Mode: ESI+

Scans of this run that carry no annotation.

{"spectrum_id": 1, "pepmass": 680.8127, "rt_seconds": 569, "mz_array": [101.0952, 108.0854, 115.0739, 117.0902, 137.1085, 175.1330, 186.1248, 195.1542, 195.8043, 215.1521, 233.1724, 291.2140, 389.2529, 429.2801, 505.3421, 563.3805, 677.4535, 680.8073], "intensity_array": [48, 58, 38, 90, 35, 61, 72, 35, 36, 43, 100, 33, 89, 41, 81, 42, 66, 42]}

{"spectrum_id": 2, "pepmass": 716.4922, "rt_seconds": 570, "mz_array": [81.0302, 99.0795, 101.0948, 115.0755, 117.0909, 137.1055, 166.1266, 175.1309, 195.1452, 215.1455, 233.1728, 244.1650, 325.2186, 433.2779, 697.4698, 712.8248, 713.1557, 716.4856], "intensity_array": [5, 7, 5, 5, 9, 5, 5, 8, 4, 7, 8, 3, 3, 4, 4, 7, 5, 100]}

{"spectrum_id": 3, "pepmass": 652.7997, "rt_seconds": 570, "mz_array": [87.0443, 108.0848, 115.0774, 117.0904, 137.1064, 157.1203, 175.1335, 195.1497, 195.8056, 215.1473, 233.1745, 273.1871, 302.2229, 389.2538, 563.3756, 621.4190, 649.1133, 649.4489], "intensity_array": [24, 38, 23, 52, 38, 19, 28, 39, 34, 27, 23, 21, 20, 25, 25, 20, 100, 55]}

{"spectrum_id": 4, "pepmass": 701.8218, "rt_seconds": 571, "mz_array": [103.0766, 108.0853, 117.0921, 157.1176, 232.8485, 233.1723, 273.1896, 294.2078, 417.2588, 445.2708, 619.4036, 648.1154, 648.4494, 679.4547, 682.4752, 697.8036, 698.1384, 698.4767], "intensity_array": [39, 40, 100, 37, 29, 40, 53, 32, 29, 36, 30, 40, 42, 27, 31, 48, 65, 84]}

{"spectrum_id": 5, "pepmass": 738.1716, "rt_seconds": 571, "mz_array": [99.0820, 117.0919, 157.1199, 166.1284, 195.1518, 305.8703, 325.2162, 475.3028, 584.3758, 682.1339, 682.4661, 682.7987, 683.1367, 716.8218, 735.4893, 735.8229, 736.1630, 736.4844], "intensity_array": [38, 22, 23, 19, 18, 23, 19, 17, 20, 79, 97, 100, 40, 16, 44, 39, 37, 31]}

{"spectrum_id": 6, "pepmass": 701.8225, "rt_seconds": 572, "mz_array": [115.0724, 157.1219, 175.1373, 233.1781, 247.8352, 291.2206, 503.3148, 563.3763, 648.1041, 648.4431, 682.1268, 682.4653, 682.7923, 697.8022, 698.1349, 698.4830, 699.1511, 701.8135], "intensity_array": [14, 11, 10, 9, 8, 12, 9, 9, 9, 9, 8, 27, 10, 24, 34, 8, 15, 100]}

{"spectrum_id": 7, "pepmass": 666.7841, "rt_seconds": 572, "mz_array": [87.0441, 99.0801, 108.0850, 117.0904, 137.1075, 166.1284, 175.1296, 186.1246, 233.1782, 371.2411, 389.2528, 447.2937, 505.3331, 563.3756, 621.4165, 663.1172, 663.4519, 666.7791], "intensity_array": [9, 12, 13, 13, 13, 16, 16, 19, 12, 9, 12, 21, 10, 8, 9, 8, 9, 100]}

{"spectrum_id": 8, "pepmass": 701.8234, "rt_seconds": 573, "mz_array": [101.0641, 108.0864, 117.0897, 175.1304, 186.1226, 215.1514, 301.1982, 302.2093, 445.2786, 503.3200, 621.4159, 682.1273, 697.8096, 697.9858, 698.1422, 698.4604, 700.1436, 700.1960], "intensity_array": [31, 83, 90, 30, 32, 44, 28, 27, 32, 29, 37, 44, 100, 30, 63, 30, 32, 32]}

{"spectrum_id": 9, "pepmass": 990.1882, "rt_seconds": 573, "mz_array": [99.0782, 117.0890, 175.1334, 284.2216, 448.3269, 599.4390, 679.4804, 731.1453, 853.5695, 986.2049, 986.6770, 987.1974, 987.7100, 987.9903, 988.1958, 988.4741, 988.6827, 990.1859], "intensity_array": [1, 3, 2, 1, 1, 1, 1, 1, 1, 1, 2, 5, 4, 2, 2, 1, 12, 100]}

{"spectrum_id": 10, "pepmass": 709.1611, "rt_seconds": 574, "mz_array": [81.0319, 117.0917, 157.1209, 175.1331, 234.1781, 267.1747, 277.1865, 281.8557, 389.2459, 419.2655, 453.2889, 467.3119, 511.8350, 518.3412, 706.1326, 706.4669, 706.8032, 707.1463], "intensity_array": [50, 68, 46, 73, 36, 51, 34, 51, 48, 38, 40, 40, 40, 39, 79, 100, 89, 67]}

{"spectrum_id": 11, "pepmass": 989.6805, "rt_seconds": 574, "mz_array": [115.0760, 117.0873, 215.1438, 383.9071, 389.2544, 505.3400, 563.3746, 619.3918, 621.4267, 667.4440, 679.4601, 737.4940, 761.2115, 969.6708, 986.2177, 987.2050, 987.7136, 989.6871], "intensity_array": [1, 1, 1, 2, 1, 3, 1, 1, 1, 1, 1, 2, 1, 1, 2, 4, 2, 100]}

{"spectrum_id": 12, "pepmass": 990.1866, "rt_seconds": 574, "mz_array": [108.0847, 117.0942, 175.1319, 233.1771, 313.2069, 505.3313, 561.3582, 679.4746, 793.5610, 823.8864, 978.6894, 986.6769, 987.2082, 987.7056, 988.2065, 988.3340, 988.6832, 990.1867], "intensity_array": [1, 1, 1, 1, 1, 1, 1, 2, 1, 1, 1, 1, 5, 4, 3, 1, 10, 100]}

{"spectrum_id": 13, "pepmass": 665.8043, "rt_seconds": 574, "mz_array": [99.0808, 108.0848, 117.0899, 137.1061, 175.1314, 186.1263, 215.1462, 233.1755, 235.1614, 267.1767, 302.2117, 389.2522, 447.2900, 505.3362, 619.4019, 662.7797, 663.1169, 663.4473], "intensity_array": [45, 62, 100, 69, 96, 85, 52, 46, 57, 53, 41, 40, 65, 55, 42, 58, 55, 62]}

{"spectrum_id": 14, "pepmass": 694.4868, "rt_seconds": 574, "mz_array": [101.0965, 108.0845, 115.0720, 117.0909, 195.1480, 331.2083, 409.2675, 445.2795, 460.7992, 496.3325, 547.3596, 667.7924, 679.4490, 691.4687, 691.7953, 692.1337, 692.4688, 692.9478], "intensity_array": [43, 59, 26, 62, 32, 29, 26, 25, 25, 27, 25, 26, 34, 100, 77, 58, 57, 24]}

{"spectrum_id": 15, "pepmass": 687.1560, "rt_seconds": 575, "mz_array": [108.0855, 115.0750, 117.0899, 157.1187, 166.1297, 175.1342, 195.1467, 211.1506, 215.1574, 233.1718, 667.4575, 667.7839, 668.4586, 683.1251, 683.4684, 683.7983, 684.1502, 685.4502], "intensity_array": [31, 20, 49, 20, 20, 40, 22, 17, 21, 26, 32, 42, 18, 52, 100, 48, 27, 40]}

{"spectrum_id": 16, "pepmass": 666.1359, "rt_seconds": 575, "mz_array": [87.0460, 99.0807, 117.0905, 137.1081, 157.1223, 175.1325, 186.1227, 233.1762, 244.1647, 267.1789, 273.1866, 331.2307, 447.2920, 505.3286, 563.3787, 663.1172, 663.4438, 666.1345], "intensity_array": [35, 70, 100, 48, 35, 53, 40, 57, 39, 38, 50, 45, 46, 50, 44, 46, 36, 47]}

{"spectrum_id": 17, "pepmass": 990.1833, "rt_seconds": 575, "mz_array": [87.0451, 175.1347, 399.2887, 621.4235, 737.5115, 795.5267, 804.9636, 823.8896, 855.6179, 891.4995, 938.0096, 986.1808, 987.2113, 987.7068, 988.2249, 988.5217, 988.6697, 990.1852], "intensity_array": [2, 2, 1, 2, 2, 1, 1, 1, 1, 1, 1, 1, 5, 6, 1, 1, 9, 100]}

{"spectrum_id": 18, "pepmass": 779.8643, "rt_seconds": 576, "mz_array": [99.0814, 117.0915, 157.1243, 215.1489, 302.2061, 453.8096, 593.3713, 701.8133, 721.1560, 725.4730, 730.8353, 772.5364, 775.8444, 776.5330, 777.5571, 777.8663, 778.1989, 779.8616], "intensity_array": [5, 4, 5, 4, 4, 3, 4, 3, 4, 5, 4, 4, 5, 3, 4, 5, 13, 100]}

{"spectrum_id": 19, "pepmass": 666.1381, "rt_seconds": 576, "mz_array": [99.0805, 108.0856, 117.0909, 157.1250, 175.1336, 215.1423, 247.8338, 273.1860, 305.8705, 344.9029, 389.2511, 438.2902, 467.8141, 505.3291, 561.3596, 563.3761, 621.4225, 663.1194], "intensity_array": [68, 42, 85, 55, 76, 42, 100, 44, 42, 45, 65, 51, 41, 84, 44, 64, 42, 56]}

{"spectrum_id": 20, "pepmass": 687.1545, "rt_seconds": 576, "mz_array": [99.0816, 108.0862, 115.0752, 117.0892, 175.1298, 208.1384, 215.1420, 224.1729, 233.1742, 389.2578, 447.2981, 667.4452, 667.7867, 668.1208, 679.4619, 683.1414, 683.4632, 685.4579], "intensity_array": [35, 39, 41, 45, 49, 28, 26, 28, 44, 40, 33, 72, 86, 27, 42, 49, 100, 51]}

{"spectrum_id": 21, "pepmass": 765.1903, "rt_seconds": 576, "mz_array": [87.0453, 115.0753, 117.0906, 157.1224, 166.1283, 175.1327, 302.2111, 438.2732, 454.3015, 475.3020, 619.4066, 716.1554, 760.8548, 761.1843, 761.5065, 763.5265, 763.5692, 765.1874], "intensity_array": [8, 6, 13, 5, 5, 7, 4, 4, 4, 5, 6, 6, 7, 7, 10, 8, 7, 100]}

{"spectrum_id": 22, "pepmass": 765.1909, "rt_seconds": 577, "mz_array": [81.0317, 99.0781, 115.0756, 117.0911, 175.1342, 233.1721, 253.1571, 273.1884, 438.2648, 706.4617, 716.1540, 716.8049, 730.5252, 761.1812, 761.5353, 763.2026, 763.5393, 765.1825], "intensity_array": [3, 3, 5, 6, 5, 4, 3, 3, 4, 4, 4, 3, 3, 5, 5, 4, 9, 100]}

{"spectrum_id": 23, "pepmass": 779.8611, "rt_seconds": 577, "mz_array": [157.1251, 166.1236, 175.1286, 295.1987, 302.2117, 389.2619, 521.6830, 667.4568, 724.8069, 731.1697, 731.4894, 775.8456, 776.5350, 777.0427, 777.5374, 777.8464, 778.2111, 779.8586], "intensity_array": [2, 3, 2, 2, 2, 3, 2, 3, 3, 3, 2, 2, 6, 3, 4, 2, 10, 100]}

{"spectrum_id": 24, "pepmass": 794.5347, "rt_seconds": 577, "mz_array": [115.0766, 117.0922, 175.1337, 321.1660, 434.2893, 451.3015, 526.3352, 682.1302, 703.6801, 716.8206, 735.4968, 741.5781, 790.5417, 791.5278, 792.0652, 792.5518, 792.8986, 794.5387], "intensity_array": [4, 4, 3, 3, 4, 4, 4, 4, 4, 4, 3, 4, 7, 5, 5, 27, 5, 100]}

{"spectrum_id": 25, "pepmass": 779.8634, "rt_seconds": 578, "mz_array": [115.0747, 117.0904, 166.1280, 186.1247, 215.1403, 233.1762, 244.1641, 312.2189, 540.3488, 679.4583, 725.8149, 730.8297, 776.1683, 776.5297, 776.8258, 777.8853, 778.2079, 779.8606], "intensity_array": [3, 7, 3, 4, 3, 5, 3, 3, 3, 4, 3, 3, 3, 3, 3, 7, 8, 100]}

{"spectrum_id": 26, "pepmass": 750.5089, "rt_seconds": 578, "mz_array": [87.0453, 108.0857, 115.0768, 157.1206, 345.2206, 460.2908, 489.3166, 621.4270, 701.4592, 735.8339, 737.4930, 746.5081, 746.8364, 747.1744, 747.5311, 748.5172, 748.8601, 750.5113], "intensity_array": [7, 10, 11, 8, 5, 6, 6, 6, 9, 6, 7, 32, 16, 11, 13, 12, 8, 100]}

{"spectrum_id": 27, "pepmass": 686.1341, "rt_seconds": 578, "mz_array": [108.0872, 115.0757, 117.0907, 137.1087, 175.1325, 195.1515, 215.1516, 233.1741, 389.2473, 447.2986, 667.4540, 679.4556, 682.1302, 682.4641, 682.7988, 683.1293, 683.4636, 686.1281], "intensity_array": [15, 11, 13, 5, 11, 6, 6, 12, 7, 7, 8, 7, 13, 100, 89, 46, 15, 45]}

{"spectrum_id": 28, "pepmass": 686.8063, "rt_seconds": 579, "mz_array": [99.0802, 108.0842, 115.0765, 117.0902, 137.1072, 157.1235, 166.1285, 175.1350, 186.1278, 195.1488, 215.1486, 233.1756, 447.2901, 667.7826, 683.1338, 683.4656, 683.7959, 686.8011], "intensity_array": [9, 6, 8, 19, 15, 9, 6, 12, 6, 7, 9, 10, 6, 8, 25, 14, 6, 100]}

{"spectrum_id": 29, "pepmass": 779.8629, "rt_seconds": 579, "mz_array": [87.0796, 101.0960, 117.0845, 175.1310, 233.1750, 278.9309, 607.4717, 679.4755, 716.1491, 720.8078, 721.1635, 774.8291, 775.8514, 776.5172, 777.5288, 777.8745, 778.2018, 779.8591], "intensity_array": [3, 4, 2, 3, 4, 2, 2, 2, 4, 3, 3, 2, 5, 3, 3, 6, 10, 100]}

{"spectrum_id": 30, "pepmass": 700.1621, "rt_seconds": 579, "mz_array": [115.0755, 117.0901, 175.1376, 186.1237, 195.1496, 206.1368, 215.1459, 233.1726, 273.1891, 331.2102, 389.2511, 561.3589, 679.4637, 680.4612, 696.8068, 697.1408, 697.4854, 697.8088], "intensity_array": [32, 82, 32, 46, 36, 47, 55, 41, 61, 49, 42, 32, 37, 41, 54, 100, 85, 60]}

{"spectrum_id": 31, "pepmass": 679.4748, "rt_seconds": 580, "mz_array": [81.0305, 108.0842, 117.0923, 157.1024, 175.1339, 186.1243, 233.1763, 247.1617, 302.2063, 389.2532, 408.2581, 437.2813, 438.2810, 466.3000, 467.3137, 676.7795, 677.1172, 677.4507], "intensity_array": [31, 34, 85, 39, 50, 34, 36, 39, 33, 32, 31, 35, 43, 37, 30, 69, 73, 100]}

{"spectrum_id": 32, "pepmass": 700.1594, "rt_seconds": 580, "mz_array": [87.0449, 115.0730, 117.0913, 175.1303, 186.1238, 273.1897, 389.2530, 496.3309, 505.3346, 563.3801, 696.8103, 696.9964, 697.1399, 697.4838, 697.8090, 697.9966, 698.1461, 698.5089], "intensity_array": [29, 35, 39, 65, 40, 33, 56, 39, 46, 30, 86, 47, 59, 100, 38, 57, 33, 50]}

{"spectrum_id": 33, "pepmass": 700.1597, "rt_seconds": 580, "mz_array": [99.0808, 117.0904, 166.1308, 175.1358, 267.1817, 273.1880, 305.8732, 563.3779, 607.3925, 621.4149, 696.4665, 696.8048, 696.9536, 697.1468, 697.4880, 698.0050, 698.4987, 700.1506], "intensity_array": [37, 70, 60, 54, 31, 55, 32, 35, 38, 32, 43, 63, 37, 100, 82, 53, 39, 66]}

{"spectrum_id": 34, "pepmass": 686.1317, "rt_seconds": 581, "mz_array": [87.0430, 99.0825, 108.0855, 115.0762, 117.0919, 137.1064, 186.1232, 233.1736, 244.1650, 305.8723, 447.3004, 679.4608, 682.1375, 682.4679, 682.7983, 683.1290, 683.4648, 686.1298], "intensity_array": [13, 11, 13, 11, 25, 13, 18, 14, 11, 10, 13, 13, 11, 54, 45, 32, 14, 100]}

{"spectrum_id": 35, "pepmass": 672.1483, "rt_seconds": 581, "mz_array": [108.0858, 117.0938, 157.1242, 166.1317, 175.1338, 195.1512, 215.1415, 233.1752, 273.1865, 302.1918, 561.3623, 667.7837, 668.1290, 668.4581, 668.7933, 668.9811, 669.1332, 669.4672], "intensity_array": [12, 16, 10, 6, 10, 6, 7, 7, 8, 6, 5, 8, 23, 100, 47, 13, 24, 6]}

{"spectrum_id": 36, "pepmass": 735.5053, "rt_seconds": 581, "mz_array": [87.0452, 101.0936, 108.0856, 117.0890, 137.1079, 195.1545, 243.1526, 389.2500, 505.3468, 569.3702, 716.1610, 716.8260, 731.1591, 731.4961, 731.8266, 732.1660, 732.4907, 735.4962], "intensity_array": [6, 6, 8, 7, 5, 5, 5, 5, 6, 5, 7, 5, 5, 43, 49, 19, 22, 100]}

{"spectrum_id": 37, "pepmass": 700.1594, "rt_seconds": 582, "mz_array": [81.0320, 108.0858, 117.0908, 175.1329, 233.1762, 273.1930, 325.2160, 389.2475, 447.2893, 679.4603, 696.4739, 696.8080, 696.9689, 697.1451, 697.4927, 697.9966, 698.5040, 700.1593], "intensity_array": [44, 45, 78, 98, 39, 42, 61, 43, 34, 52, 34, 58, 44, 49, 100, 59, 37, 55]}

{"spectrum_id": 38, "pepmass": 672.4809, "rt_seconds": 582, "mz_array": [81.0318, 108.0852, 115.0748, 117.0904, 166.1318, 173.1205, 175.1329, 185.1147, 233.1761, 318.2336, 446.2809, 563.3699, 621.4203, 668.4492, 668.7930, 669.1259, 670.9412, 672.4802], "intensity_array": [27, 33, 32, 45, 36, 23, 21, 19, 54, 19, 19, 20, 27, 66, 88, 52, 100, 19]}

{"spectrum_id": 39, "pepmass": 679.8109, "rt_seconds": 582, "mz_array": [99.0785, 117.0906, 175.1330, 186.1240, 233.1734, 247.8265, 248.1646, 267.1757, 409.2671, 438.2847, 447.2914, 466.2992, 467.3105, 495.3223, 676.7854, 677.1215, 677.4561, 677.7853], "intensity_array": [26, 29, 39, 25, 26, 30, 35, 34, 24, 30, 26, 27, 23, 23, 58, 100, 55, 42]}

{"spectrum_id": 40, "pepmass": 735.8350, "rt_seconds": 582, "mz_array": [87.0443, 101.0962, 175.1350, 186.1267, 233.1730, 331.2136, 371.2469, 447.2933, 496.3157, 716.1601, 716.4745, 716.8157, 731.8397, 732.1645, 732.4903, 733.5148, 734.1761, 735.8347], "intensity_array": [4, 5, 4, 4, 5, 4, 5, 5, 4, 6, 6, 4, 9, 12, 4, 11, 9, 100]}

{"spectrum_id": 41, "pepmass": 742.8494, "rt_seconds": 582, "mz_array": [99.0857, 117.0921, 215.1472, 233.8130, 445.2966, 446.7946, 447.2981, 460.3114, 504.3263, 686.4554, 686.7941, 687.1431, 687.4567, 687.8066, 701.4952, 740.1684, 740.5027, 740.8463], "intensity_array": [36, 43, 47, 30, 29, 36, 47, 36, 33, 39, 100, 74, 65, 72, 35, 80, 94, 35]}

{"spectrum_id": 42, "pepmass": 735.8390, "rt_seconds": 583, "mz_array": [81.0319, 87.0441, 115.0732, 117.0894, 137.1085, 157.1220, 166.1266, 175.1327, 215.1503, 233.1740, 254.1863, 677.4575, 731.8260, 732.1692, 732.5045, 733.5206, 734.1818, 735.8351], "intensity_array": [2, 3, 2, 6, 3, 5, 3, 7, 4, 5, 2, 2, 3, 8, 5, 3, 4, 100]}

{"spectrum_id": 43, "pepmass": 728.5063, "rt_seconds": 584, "mz_array": [99.0857, 175.1319, 186.1280, 233.1814, 257.8329, 267.1761, 305.8720, 409.2596, 437.2797, 453.2894, 525.3510, 634.4164, 702.1611, 725.4913, 725.8226, 726.1537, 726.4773, 726.8224], "intensity_array": [20, 20, 29, 25, 18, 20, 21, 23, 20, 22, 26, 20, 19, 100, 85, 87, 33, 22]}

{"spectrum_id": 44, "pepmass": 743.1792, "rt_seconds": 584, "mz_array": [115.0758, 117.0903, 175.1363, 371.2435, 686.1263, 686.4676, 686.8018, 687.1368, 687.4689, 687.8010, 739.2597, 739.4948, 740.1610, 740.4948, 740.8361, 741.1636, 741.4916, 741.5193], "intensity_array": [37, 19, 16, 18, 34, 19, 79, 100, 44, 21, 16, 16, 35, 55, 19, 17, 17, 16]}

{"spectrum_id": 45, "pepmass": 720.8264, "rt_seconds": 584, "mz_array": [101.0944, 166.1273, 186.1272, 233.1766, 563.3774, 701.8177, 702.1371, 716.4850, 716.8226, 717.1539, 717.4902, 717.8219, 718.0040, 718.4883, 718.5328, 718.7267, 718.9707, 720.8194], "intensity_array": [11, 8, 10, 8, 9, 11, 8, 8, 60, 84, 68, 13, 8, 13, 9, 12, 13, 100]}

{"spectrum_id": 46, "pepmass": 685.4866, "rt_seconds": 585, "mz_array": [99.0788, 108.0854, 117.0904, 137.1077, 166.1288, 175.1356, 186.1225, 195.1489, 215.1492, 233.1763, 247.8360, 447.2898, 505.3378, 679.4630, 682.1272, 682.4622, 682.8014, 685.4865], "intensity_array": [51, 64, 80, 55, 38, 73, 44, 41, 41, 38, 37, 37, 38, 38, 64, 100, 58, 68]}

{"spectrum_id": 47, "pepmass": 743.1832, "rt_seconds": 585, "mz_array": [99.0842, 117.0893, 157.1226, 175.1313, 277.1858, 505.3284, 686.7955, 687.1335, 687.4727, 687.7921, 688.4728, 691.4626, 739.8304, 740.1649, 740.4911, 740.8269, 741.1652, 741.5021], "intensity_array": [17, 19, 35, 37, 21, 18, 53, 100, 86, 27, 20, 17, 24, 41, 37, 17, 30, 25]}

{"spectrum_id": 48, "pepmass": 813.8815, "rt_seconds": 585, "mz_array": [233.1838, 317.8949, 356.9232, 432.2841, 701.4810, 702.4800, 714.7963, 755.5094, 759.8442, 760.1739, 765.1885, 797.6382, 809.5522, 809.6860, 809.8914, 810.2238, 811.5316, 813.8818], "intensity_array": [5, 5, 5, 8, 4, 5, 5, 6, 4, 10, 5, 4, 6, 4, 14, 11, 6, 100]}

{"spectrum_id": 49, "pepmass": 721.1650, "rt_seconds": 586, "mz_array": [115.0777, 117.0890, 157.1203, 215.1495, 255.1582, 437.2828, 447.3001, 607.4090, 667.7866, 701.4744, 701.8091, 717.1584, 717.4822, 717.8239, 718.7167, 718.8295, 719.5157, 721.1563], "intensity_array": [5, 7, 6, 5, 5, 5, 10, 6, 9, 6, 10, 14, 13, 8, 5, 7, 16, 100]}

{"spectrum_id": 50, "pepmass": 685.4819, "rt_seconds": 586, "mz_array": [87.0447, 108.0846, 117.0903, 157.1244, 186.1235, 195.1480, 215.1510, 233.1768, 247.8295, 267.1771, 364.2539, 447.2933, 505.3347, 563.3723, 621.4178, 682.1277, 682.4622, 682.8006], "intensity_array": [42, 58, 56, 40, 46, 49, 42, 54, 55, 50, 48, 78, 38, 71, 44, 54, 100, 72]}

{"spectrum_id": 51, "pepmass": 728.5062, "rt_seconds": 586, "mz_array": [99.0786, 117.0893, 175.1319, 179.1141, 186.1230, 233.1752, 267.1803, 281.8535, 400.2667, 453.2909, 489.3251, 505.3326, 685.4352, 725.4814, 725.8218, 726.1508, 726.4893, 726.8123], "intensity_array": [29, 39, 31, 19, 17, 33, 26, 41, 17, 22, 24, 17, 17, 72, 100, 81, 69, 17]}

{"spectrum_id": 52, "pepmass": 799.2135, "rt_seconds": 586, "mz_array": [215.1745, 678.4500, 687.1338, 687.4687, 687.8007, 745.8428, 746.1697, 750.5023, 779.8608, 794.8635, 795.1982, 795.5415, 796.5637, 796.7875, 797.0516, 797.2135, 797.5591, 799.2103], "intensity_array": [7, 8, 7, 10, 7, 7, 8, 12, 8, 7, 16, 11, 12, 9, 17, 11, 25, 100]}

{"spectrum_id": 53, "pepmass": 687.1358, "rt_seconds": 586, "mz_array": [81.0316, 99.0794, 101.0963, 117.0891, 137.1149, 166.1269, 175.1333, 186.1239, 215.1467, 247.8297, 267.1770, 331.2134, 363.9129, 447.2917, 621.4164, 685.1492, 685.4530, 687.1362], "intensity_array": [1, 1, 1, 2, 1, 1, 2, 1, 1, 1, 1, 1, 1, 1, 1, 2, 2, 100]}

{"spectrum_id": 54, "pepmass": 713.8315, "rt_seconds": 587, "mz_array": [115.0772, 117.0907, 175.1325, 215.1422, 247.1591, 247.8292, 273.1847, 302.2102, 322.2034, 389.2502, 447.2884, 467.3169, 710.8104, 711.1443, 711.2321, 711.4862, 711.8033, 712.1443], "intensity_array": [15, 27, 19, 16, 17, 18, 17, 14, 14, 19, 14, 18, 55, 100, 18, 59, 29, 37]}

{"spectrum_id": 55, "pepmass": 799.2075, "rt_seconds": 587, "mz_array": [186.1234, 561.3588, 687.4768, 740.8253, 745.1776, 750.1683, 769.3387, 779.5361, 794.8749, 795.2017, 795.5445, 796.5533, 796.8049, 797.0443, 797.2253, 797.2984, 797.5741, 799.2094], "intensity_array": [6, 7, 6, 6, 6, 7, 6, 7, 9, 22, 11, 6, 11, 7, 9, 6, 12, 100]}

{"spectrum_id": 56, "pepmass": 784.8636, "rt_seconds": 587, "mz_array": [87.0411, 99.0803, 101.0945, 175.1268, 438.7970, 731.1342, 735.8518, 754.8609, 765.1578, 765.5302, 767.5012, 780.5295, 780.8690, 781.2031, 781.5244, 782.5289, 782.6124, 784.8675], "intensity_array": [9, 10, 8, 9, 8, 9, 10, 11, 9, 10, 9, 18, 25, 26, 16, 17, 7, 100]}

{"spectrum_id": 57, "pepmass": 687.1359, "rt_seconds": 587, "mz_array": [99.0798, 108.0848, 117.0910, 137.1065, 175.1342, 206.1396, 215.1439, 233.1743, 244.1658, 247.8282, 267.1779, 305.8697, 409.2665, 621.4166, 679.4578, 685.1454, 685.4551, 687.1352], "intensity_array": [1, 2, 2, 1, 1, 1, 1, 1, 1, 1, 2, 1, 1, 1, 1, 1, 2, 100]}

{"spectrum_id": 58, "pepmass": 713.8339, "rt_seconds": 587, "mz_array": [117.0909, 118.0955, 157.1264, 175.1348, 233.1798, 248.1665, 301.1976, 505.3403, 679.4482, 686.8019, 687.1325, 687.4703, 710.5040, 710.8063, 710.9709, 711.1432, 711.4789, 711.8141], "intensity_array": [41, 31, 30, 34, 38, 30, 34, 41, 29, 34, 46, 55, 33, 100, 36, 100, 99, 42]}

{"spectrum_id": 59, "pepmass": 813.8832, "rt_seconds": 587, "mz_array": [99.0835, 117.0913, 175.1310, 244.1656, 681.4407, 687.1406, 696.5581, 701.8104, 702.4853, 759.8455, 773.5870, 778.7659, 809.5256, 811.5756, 811.8873, 812.0606, 812.2217, 813.8784], "intensity_array": [4, 10, 5, 4, 6, 6, 4, 6, 4, 6, 4, 4, 6, 5, 9, 5, 6, 100]}

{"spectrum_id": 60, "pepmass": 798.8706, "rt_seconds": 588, "mz_array": [175.1338, 190.8995, 233.1718, 750.1819, 750.5075, 764.3501, 794.5324, 794.8679, 795.2051, 795.5403, 795.9042, 796.1951, 796.5544, 796.7927, 796.9708, 797.0444, 797.3001, 798.8730], "intensity_array": [5, 7, 4, 8, 4, 5, 10, 36, 19, 14, 5, 5, 8, 10, 5, 10, 8, 100]}

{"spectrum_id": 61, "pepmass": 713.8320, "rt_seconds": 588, "mz_array": [115.0743, 117.0925, 157.1202, 175.1304, 186.1250, 247.8283, 325.2126, 431.2816, 467.3074, 496.8327, 505.3330, 525.3503, 563.3857, 679.4715, 710.8099, 711.1465, 711.4787, 711.8147], "intensity_array": [24, 39, 25, 24, 36, 32, 21, 21, 38, 21, 23, 28, 22, 25, 47, 100, 71, 49]}

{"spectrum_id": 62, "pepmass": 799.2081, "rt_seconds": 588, "mz_array": [108.0883, 505.3446, 687.1327, 721.1602, 721.4814, 735.4975, 745.1602, 750.1768, 779.5222, 794.8765, 795.1940, 795.5352, 796.5593, 797.0363, 797.2274, 797.3057, 797.5450, 799.2061], "intensity_array": [5, 4, 7, 4, 4, 4, 5, 5, 5, 6, 4, 10, 11, 10, 4, 4, 9, 100]}

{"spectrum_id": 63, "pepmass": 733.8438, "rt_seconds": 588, "mz_array": [108.0867, 117.0902, 175.1340, 179.1144, 273.1824, 561.3608, 679.4561, 687.1268, 706.3444, 729.8162, 730.1497, 730.4976, 730.8262, 731.1614, 731.4930, 731.8344, 732.1865, 733.8488], "intensity_array": [18, 27, 24, 15, 16, 15, 19, 16, 16, 16, 76, 83, 100, 70, 82, 30, 17, 46]}

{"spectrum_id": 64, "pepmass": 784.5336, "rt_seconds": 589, "mz_array": [103.0701, 175.1283, 730.1548, 730.4957, 735.4967, 735.8323, 736.1541, 737.5045, 765.1920, 765.2358, 765.5187, 780.1868, 780.5262, 780.8575, 782.5371, 782.8517, 782.9041, 784.5339], "intensity_array": [7, 6, 7, 7, 18, 12, 9, 6, 9, 7, 7, 12, 32, 21, 10, 6, 7, 100]}

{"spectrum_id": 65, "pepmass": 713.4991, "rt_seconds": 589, "mz_array": [117.0909, 157.1083, 175.1340, 215.1446, 247.8274, 305.8683, 389.2574, 409.2615, 438.2871, 467.3045, 687.1405, 687.4739, 710.8088, 711.0077, 711.1440, 711.2262, 711.4783, 711.8074], "intensity_array": [40, 34, 33, 33, 30, 29, 35, 33, 29, 27, 91, 36, 96, 26, 85, 37, 100, 54]}

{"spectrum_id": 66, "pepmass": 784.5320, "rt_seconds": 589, "mz_array": [117.0884, 175.1324, 234.8293, 244.1736, 505.3354, 518.3431, 687.1355, 726.1482, 730.8199, 735.4982, 780.2030, 780.5281, 780.8687, 781.1960, 781.4967, 781.5540, 782.5440, 784.5322], "intensity_array": [7, 12, 6, 8, 7, 7, 11, 7, 7, 8, 9, 20, 24, 14, 7, 13, 7, 100]}

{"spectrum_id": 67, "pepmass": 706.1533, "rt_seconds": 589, "mz_array": [87.0449, 117.0915, 186.1206, 224.1691, 291.2152, 389.2579, 467.3022, 686.8018, 687.1371, 687.4701, 701.8146, 702.1491, 702.4807, 702.8166, 703.1521, 703.4966, 704.5097, 706.1460], "intensity_array": [7, 14, 7, 6, 7, 6, 6, 20, 19, 10, 9, 43, 100, 70, 19, 7, 9, 57]}

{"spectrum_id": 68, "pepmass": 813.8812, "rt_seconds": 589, "mz_array": [137.1062, 163.0006, 175.1361, 197.1249, 701.4564, 701.8053, 710.0493, 735.4958, 744.9398, 755.5139, 764.8488, 792.9866, 809.5663, 809.8820, 810.5258, 811.8876, 812.2302, 813.8810], "intensity_array": [4, 3, 4, 4, 3, 3, 3, 3, 4, 4, 4, 3, 5, 3, 5, 10, 23, 100]}

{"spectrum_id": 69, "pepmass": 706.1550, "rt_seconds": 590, "mz_array": [99.0799, 108.0858, 115.0754, 117.0905, 166.1289, 175.1328, 233.1768, 686.8021, 687.1379, 687.4669, 701.8156, 702.1474, 702.4791, 702.8167, 703.1476, 703.4887, 704.4984, 706.1487], "intensity_array": [9, 5, 7, 16, 10, 10, 6, 16, 15, 9, 9, 52, 100, 37, 15, 8, 13, 82]}

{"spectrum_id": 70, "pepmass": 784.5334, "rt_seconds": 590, "mz_array": [89.0633, 99.0789, 117.0962, 175.1351, 575.8696, 604.8979, 730.8187, 735.5156, 735.8463, 765.1871, 772.0607, 779.5302, 780.5342, 780.8652, 781.5523, 782.5363, 782.9012, 784.5346], "intensity_array": [6, 5, 7, 4, 4, 4, 5, 6, 4, 6, 5, 5, 13, 5, 10, 11, 10, 100]}

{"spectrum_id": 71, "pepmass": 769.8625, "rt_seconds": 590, "mz_array": [99.0807, 101.0957, 175.1317, 253.1671, 258.1652, 267.1738, 419.2584, 721.4779, 739.8298, 750.1710, 765.8553, 766.1827, 766.5157, 766.8644, 767.1549, 767.5140, 768.0251, 769.8596], "intensity_array": [10, 8, 9, 6, 6, 5, 7, 8, 6, 9, 34, 31, 16, 6, 5, 9, 7, 100]}

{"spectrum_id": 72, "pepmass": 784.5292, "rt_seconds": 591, "mz_array": [157.1223, 175.1312, 235.1550, 236.1621, 563.3828, 663.6954, 679.4594, 721.1495, 735.8420, 765.1842, 777.8831, 780.1896, 780.5320, 781.2999, 781.5294, 782.5588, 782.8782, 784.5336], "intensity_array": [4, 3, 4, 3, 3, 3, 3, 4, 6, 8, 4, 7, 16, 6, 4, 7, 7, 100]}

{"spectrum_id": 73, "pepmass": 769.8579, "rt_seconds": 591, "mz_array": [175.1349, 235.1657, 447.2883, 686.8201, 701.4913, 750.1768, 750.5151, 765.5179, 765.8591, 766.1886, 766.5028, 766.5461, 767.0602, 767.2814, 767.5082, 767.5395, 768.2734, 769.8553], "intensity_array": [7, 6, 6, 6, 5, 12, 8, 10, 31, 21, 5, 8, 6, 6, 6, 7, 8, 100]}

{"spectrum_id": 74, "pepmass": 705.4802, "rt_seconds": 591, "mz_array": [130.0957, 233.1776, 686.7951, 701.4736, 701.8094, 702.1478, 702.4840, 702.8102, 703.4805, 705.4777], "intensity_array": [4, 5, 9, 15, 100, 87, 30, 18, 9, 33]}
